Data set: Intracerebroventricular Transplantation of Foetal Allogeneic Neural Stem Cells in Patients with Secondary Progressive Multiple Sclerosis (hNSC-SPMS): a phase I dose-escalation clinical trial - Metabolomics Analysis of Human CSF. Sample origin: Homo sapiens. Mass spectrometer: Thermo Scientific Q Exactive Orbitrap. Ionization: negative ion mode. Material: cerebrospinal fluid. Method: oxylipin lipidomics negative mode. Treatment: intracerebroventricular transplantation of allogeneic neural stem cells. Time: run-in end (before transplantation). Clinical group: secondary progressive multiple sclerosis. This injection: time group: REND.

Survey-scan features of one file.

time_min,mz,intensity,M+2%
4.50,313.2383,9.2e4,-
4.50,372.0656,4.5e4,-
4.50,452.0225,3.7e4,-
4.50,160.9726,3.6e4,-
4.51,121.0394,4.1e4,-
4.51,181.0973,3.0e4,-
4.51,104.9524,2.1e4,-
4.51,160.8917,5.5e4,-
4.51,227.1648,5.0e4,-
4.51,218.9818,4.2e4,-
4.51,249.9779,2.4e4,-
4.51,215.1283,2.1e4,-
4.52,447.0640,3.0e5,-
4.52,409.0215,8.8e4,54
4.52,339.1996,7.8e4,-
4.52,409.2724,6.3e4,-
4.52,423.0442,4.9e4,-
4.52,729.4793,4.4e4,-
4.52,226.0063,4.2e4,-
4.52,313.0430,3.7e4,-
4.52,613.3375,3.5e4,-
4.52,479.0176,2.9e4,-
4.52,257.2118,2.4e4,-
4.52,408.2605,2.0e4,-
4.52,255.1964,4.2e4,-
4.52,465.1107,4.0e4,-
4.52,285.2071,3.2e4,-
4.52,201.1126,2.3e4,-
4.52,117.0179,2.1e4,-
4.53,414.3219,3.8e4,-
4.53,303.9886,2.4e4,-
4.54,397.2261,1.2e5,-
4.54,421.2263,1.0e5,-
4.54,588.3306,5.1e4,-
4.54,441.2522,4.7e4,-
4.54,389.8780,4.0e4,-
4.54,314.1679,2.4e4,-
4.54,105.0444,2.4e4,-
4.54,464.2369,2.1e4,-
4.54,199.0969,2.1e4,-
4.54,345.1320,5.8e4,-
4.54,485.2784,2.8e4,-
4.54,164.9264,2.5e4,-
4.54,327.0940,2.4e4,-
4.55,165.2608,8.4e4,-
4.55,341.2696,6.5e4,-
4.55,525.0405,4.0e4,-
4.55,789.4224,2.2e4,-
4.56,162.8924,6.8e4,-
4.56,612.3306,5.8e4,-
4.57,564.3304,7.2e4,-
4.57,485.0200,3.7e4,-
4.57,141.0657,3.1e4,-
4.57,161.8930,2.8e4,-
4.57,242.9431,2.7e4,-
4.57,158.8921,2.6e4,-
4.57,619.2890,2.8e4,-
4.57,179.0555,2.7e4,-
4.57,373.1629,2.7e4,-
4.57,431.3166,2.0e4,-
4.58,407.2569,1.4e5,29
4.58,405.0349,2.5e4,-
4.58,168.1020,2.2e4,-
4.59,409.2726,8.8e4,35
4.59,116.9195,3.2e4,-
4.59,298.2467,2.7e4,-
4.59,523.0618,6.8e4,29
4.59,583.4330,3.4e4,-
4.60,305.1758,1.9e5,-
4.60,216.1236,2.6e4,-
4.61,307.0471,4.9e4,-
4.61,222.6793,3.4e4,-
4.61,223.3750,3.3e4,-
4.61,503.2860,3.0e4,-
4.61,291.0160,2.7e4,-
4.61,233.0280,3.4e4,-
4.62,588.3308,2.0e5,8
4.62,423.0739,1.2e5,39
4.62,316.0569,7.5e4,-
4.62,317.0541,5.2e4,-
4.62,656.3184,2.6e4,-
4.62,199.1696,2.4e4,-
4.62,571.1113,2.1e4,-
4.62,296.5120,2.0e4,-
4.63,300.0430,1.0e5,-
4.63,243.1963,9.5e4,-
4.63,524.2779,4.0e4,-
4.63,301.0406,3.6e4,-
4.63,365.0345,2.7e4,-
4.63,295.2280,2.1e4,-
4.63,479.0172,4.8e4,-
4.64,713.0526,3.5e4,-
4.64,159.0084,2.4e4,-
4.65,645.0657,2.8e5,43
4.65,418.9583,1.6e5,24
4.65,667.0480,1.6e5,37
4.65,759.0430,7.9e4,49
4.65,271.2279,7.4e4,-
4.65,689.0923,7.2e4,40
4.65,576.9970,6.8e4,37
4.65,283.2642,4.3e4,-
4.65,683.0922,3.8e4,27
4.65,662.0556,3.8e4,34
4.65,569.0675,2.9e4,-
4.65,205.1591,8.8e4,-
4.65,511.2335,6.5e4,-
4.65,463.2337,5.9e4,-
4.65,581.0491,4.0e4,-
4.65,138.0548,2.8e4,-
4.65,153.1022,2.8e4,-
4.65,204.9398,2.6e4,-
4.65,735.0352,2.6e4,-
4.65,373.0631,2.3e4,-
4.66,367.0138,2.1e4,-
4.66,632.3181,4.0e4,-
4.66,499.0720,3.6e4,-
4.66,554.3016,2.9e4,-
4.66,504.3091,2.6e4,-
4.67,282.9949,1.3e5,-
4.67,403.0920,5.7e4,-
4.67,449.0976,3.1e4,-
4.67,165.0658,2.3e4,-
4.68,241.0387,2.9e5,-
4.68,573.0905,1.8e5,65
4.68,537.1139,7.7e4,31
4.68,627.1459,4.2e4,37
4.68,379.1888,3.7e4,-
4.68,242.0376,3.7e4,-
4.68,243.0356,3.3e4,-
4.68,335.1898,3.0e5,9
4.68,323.1898,1.1e5,-
4.68,506.0514,4.2e4,-
4.68,399.2750,4.0e4,-
4.68,507.0492,2.5e4,-
4.68,403.1767,2.2e4,-
4.69,527.0204,5.8e4,27
4.69,500.2783,3.6e4,-
4.69,227.2012,2.2e4,-
4.70,299.2590,1.7e5,-
4.70,436.9700,2.1e4,-
4.71,495.0487,2.8e5,22
4.71,449.0432,9.8e4,26
4.71,485.0199,4.1e4,61
4.71,367.2456,2.6e4,-
4.71,259.1189,3.9e4,-
4.71,149.0709,3.2e4,-
4.71,157.0972,2.6e4,-
4.71,164.8210,2.2e4,-
4.72,137.0708,4.8e4,-
4.72,389.0412,4.1e4,-
4.72,387.0610,2.2e4,-
4.73,493.0694,1.5e5,24
4.73,450.0618,3.7e4,-
4.73,483.0406,3.4e4,58
4.73,327.2540,2.3e4,-
4.74,476.2780,2.6e4,-
4.75,499.0719,3.7e4,56
4.75,509.1003,2.4e4,-
4.75,328.1835,2.2e4,-
4.75,393.1717,1.8e5,-
4.75,653.3015,3.0e4,-
4.76,367.2160,5.4e4,-
4.76,361.1666,3.6e4,-
4.76,383.1426,3.5e4,-
4.76,461.1585,2.6e4,-
4.77,567.4376,3.2e5,8
4.77,635.4253,4.7e4,-
4.77,451.0227,2.9e4,-
4.77,559.0385,2.8e4,-
4.77,295.0315,2.3e4,-
4.78,659.1176,1.6e5,42
4.78,271.2278,1.2e5,-
4.78,525.0409,1.1e5,26
4.78,649.0888,6.2e4,72
4.78,434.9906,3.0e4,-
4.78,159.0084,2.7e4,-
4.78,376.0418,2.7e4,-
4.78,595.1007,3.4e4,-
4.78,571.0460,2.5e4,-
4.78,613.1122,2.3e4,-
4.79,583.0288,2.6e4,-
4.79,313.0422,2.8e5,-
4.79,493.1238,1.5e5,18
4.79,477.0746,7.8e4,-
4.79,443.0625,5.4e4,-
4.79,471.0800,4.5e4,-
4.79,411.2423,3.2e4,-
4.79,162.0187,2.7e4,-
4.79,523.0800,2.1e4,-
4.79,451.0409,2.1e4,-
4.80,407.0861,2.1e5,-
4.80,685.1153,1.3e5,-
4.80,339.2903,8.2e4,-
4.80,671.4162,7.3e4,-
4.81,403.9365,1.1e5,-
4.81,387.0608,9.3e4,-
4.81,402.2432,8.0e4,-
4.82,613.0752,2.6e5,-
4.82,527.0201,1.6e5,-
4.82,210.0657,2.7e5,-
4.82,226.0067,1.9e5,-
4.82,433.0112,1.9e5,-
4.82,284.0851,1.7e5,-
4.82,593.4531,1.7e5,-
4.82,137.0262,1.6e5,-
4.82,221.0483,1.6e5,-
4.82,207.0867,1.5e5,-
4.82,327.1800,1.4e5,-
4.82,213.0426,1.2e5,-
4.82,171.0264,1.1e5,-
4.82,165.8168,1.1e5,-
4.82,378.2754,1.1e5,-
4.82,436.9699,9.9e4,-
4.82,450.0610,8.9e4,-
4.83,240.6653,2.0e5,-
4.83,147.0291,1.7e5,-
4.83,227.0034,1.5e5,-
4.83,133.9846,1.5e5,-
4.83,103.0386,1.3e5,-
4.83,192.9802,1.2e5,-
4.83,540.3305,2.8e5,-
4.83,551.1472,2.6e5,-
4.83,118.9611,2.1e5,-
4.83,300.0255,2.0e5,-
4.83,243.0352,2.0e5,-
4.83,169.0335,1.9e5,-
4.83,224.6764,1.9e5,-
4.83,431.0322,1.8e5,-
4.83,242.0385,1.6e5,-
4.83,282.9944,1.4e5,-
4.83,265.1474,1.3e5,-
4.83,358.9927,1.1e5,-
4.83,299.0509,1.0e5,-
4.83,267.0539,1.0e5,-
4.83,143.0700,7.6e4,-
4.84,285.0822,1.7e5,-
4.84,307.0348,1.5e5,-
4.84,565.1629,8.5e4,-
4.84,271.0125,2.7e5,-
4.84,357.0136,2.0e5,-
4.84,554.1265,2.0e5,-
4.85,347.0110,1.9e5,-
4.85,552.1485,8.4e4,-
4.86,593.4529,6.4e4,-
4.86,191.0189,6.4e4,-
4.86,180.9722,6.0e4,-
4.86,141.0657,4.7e4,-
4.86,157.0860,4.3e4,-
4.86,164.8208,1.7e5,-
4.86,659.0809,5.8e4,-
4.86,101.9323,4.3e4,-
4.86,166.2625,4.3e4,-
4.86,125.0343,3.4e4,-
4.87,615.0745,4.0e4,-
4.87,315.0578,2.1e5,-
4.87,661.0245,5.8e4,-
4.87,660.0271,5.7e4,-
4.87,108.0441,3.1e4,-
4.88,423.0741,1.3e5,47
4.88,301.0230,1.2e5,-
4.88,593.1221,7.6e4,-
4.88,505.0513,7.4e4,-
4.88,659.0267,6.9e4,-
4.88,614.0759,6.2e4,-
4.88,159.8928,5.3e4,-
4.88,586.9870,4.7e4,-
4.88,118.9255,2.6e4,-
4.88,171.0190,2.3e4,-
4.88,159.1016,2.2e4,-
4.88,299.2588,1.1e5,-
4.88,657.1580,7.6e4,-
4.88,257.1753,5.3e4,-
4.88,465.1116,4.9e4,-
4.88,398.3272,4.9e4,-
4.88,594.1227,4.8e4,-
4.88,411.1578,3.3e4,-
4.88,182.0814,3.0e4,-
4.88,527.0201,2.7e4,-
4.89,249.1492,6.0e4,-
4.89,145.0857,3.2e4,-
4.89,164.8945,2.3e4,-
4.89,173.0296,2.1e4,-
4.90,483.0406,9.7e4,52
4.90,223.1217,4.0e4,-
4.90,379.1559,3.0e4,-
4.90,429.2969,3.0e4,-
4.90,239.1638,2.6e4,-
4.90,227.1649,2.8e4,-
4.90,144.0655,2.0e4,-
4.91,729.1782,6.4e4,-
4.91,653.3012,4.7e4,-
4.91,153.1022,3.2e4,-
4.91,138.0548,3.2e4,-
4.91,133.0395,2.6e4,-
4.91,597.0807,1.9e5,28
4.91,161.8930,2.9e4,-
4.92,658.1580,2.6e4,-
4.92,566.3462,7.6e4,-
4.92,429.2848,2.1e4,-
4.93,369.3008,5.5e4,-
4.93,467.1233,5.1e4,-
4.93,731.1769,3.1e4,-
4.93,216.1236,2.5e4,-
4.93,107.0237,2.5e4,-
4.94,445.3168,3.4e4,-
4.94,302.0050,5.0e4,-
4.94,491.0899,4.0e4,-
4.94,303.0023,3.2e4,-
4.94,345.0492,2.3e4,-
4.95,301.0056,2.7e5,-
4.95,509.1002,2.6e5,27
4.95,499.0718,2.3e5,52
4.95,645.0656,2.0e5,34
4.95,419.0506,2.0e5,20
4.95,441.0324,1.5e5,23
4.95,343.0524,1.5e5,-
4.95,608.3181,1.4e5,-
4.95,480.3093,1.1e5,-
4.95,347.2438,1.1e5,-
4.95,553.1268,1.0e5,23
4.95,228.9657,9.5e4,-
4.95,271.0130,6.3e4,-
4.95,676.3059,3.2e4,-
4.95,337.2152,2.9e4,-
4.95,667.0467,2.9e4,-
4.95,409.1359,2.5e4,-
4.95,567.1420,2.5e4,-
4.95,503.0664,2.3e4,-
4.95,526.0905,2.1e4,-
4.95,567.4376,3.0e5,9
4.95,337.2059,1.2e5,-
4.95,530.3018,9.4e4,29
4.95,635.0364,7.2e4,55
4.95,583.0285,7.2e4,30
4.95,509.0074,7.1e4,29
4.95,377.0380,6.1e4,-
4.95,635.4256,4.4e4,-
4.95,199.1332,4.1e4,-
4.95,347.0111,3.8e4,-
4.95,418.9587,3.2e4,-
4.95,585.4483,2.7e4,-
4.95,627.4952,2.6e4,-
4.95,165.0657,2.4e4,-
4.95,689.0922,2.4e4,-
4.95,639.0338,2.1e4,-
4.95,713.0528,2.1e4,-
4.95,571.1112,2.0e4,-
4.96,341.2695,2.9e4,-
4.96,648.1095,2.2e4,-
4.97,649.1067,2.6e4,-
4.97,647.1080,2.4e4,-
4.98,269.2121,1.2e5,-
4.99,408.1907,2.5e4,-
5.00,340.2032,2.8e5,-
5.00,472.3280,4.0e4,-
5.00,597.0807,1.5e5,31
5.00,423.0739,1.3e5,45
5.00,341.1955,6.6e4,-
5.00,593.4535,6.0e4,-
5.00,643.0862,5.1e4,33
5.01,156.8938,3.8e4,-
5.01,727.4432,3.5e4,-
5.02,463.0953,3.2e5,19
5.02,419.0507,2.9e5,19
5.02,343.0525,2.2e5,12
5.02,499.0719,2.0e5,54
5.02,441.0325,1.9e5,19
5.02,228.9657,1.7e5,-
5.02,271.0130,8.2e4,-
5.02,553.1271,7.3e4,-
5.02,302.0047,6.1e4,-
5.02,347.0111,5.9e4,-
5.02,377.0383,5.8e4,-
5.02,303.0022,4.4e4,-
5.02,116.9195,3.0e4,-
5.02,526.0906,2.6e4,-
5.02,229.9650,2.5e4,-
5.02,389.0583,2.4e4,-
5.02,555.1246,2.3e4,-
5.02,544.3854,1.0e5,-
5.03,115.9193,2.4e5,-
5.03,347.2438,1.4e5,-
5.03,407.1872,1.2e5,-
5.03,283.2642,8.3e4,-
5.03,299.2015,7.9e4,-
5.03,431.0323,7.7e4,23
5.03,227.2012,7.5e4,-
5.03,634.3336,6.7e4,-
5.03,307.1950,6.0e4,-
5.03,452.2781,4.7e4,-
5.03,323.2203,4.2e4,-
5.03,337.2149,4.0e4,-
5.03,316.9478,3.8e4,-
5.03,446.1607,3.6e4,-
5.03,159.9779,2.9e4,-
5.03,512.2367,2.6e4,-
5.03,351.2516,2.6e4,-
5.03,281.2487,2.3e4,-
5.03,367.1890,2.1e4,-
5.04,226.0063,2.3e5,-
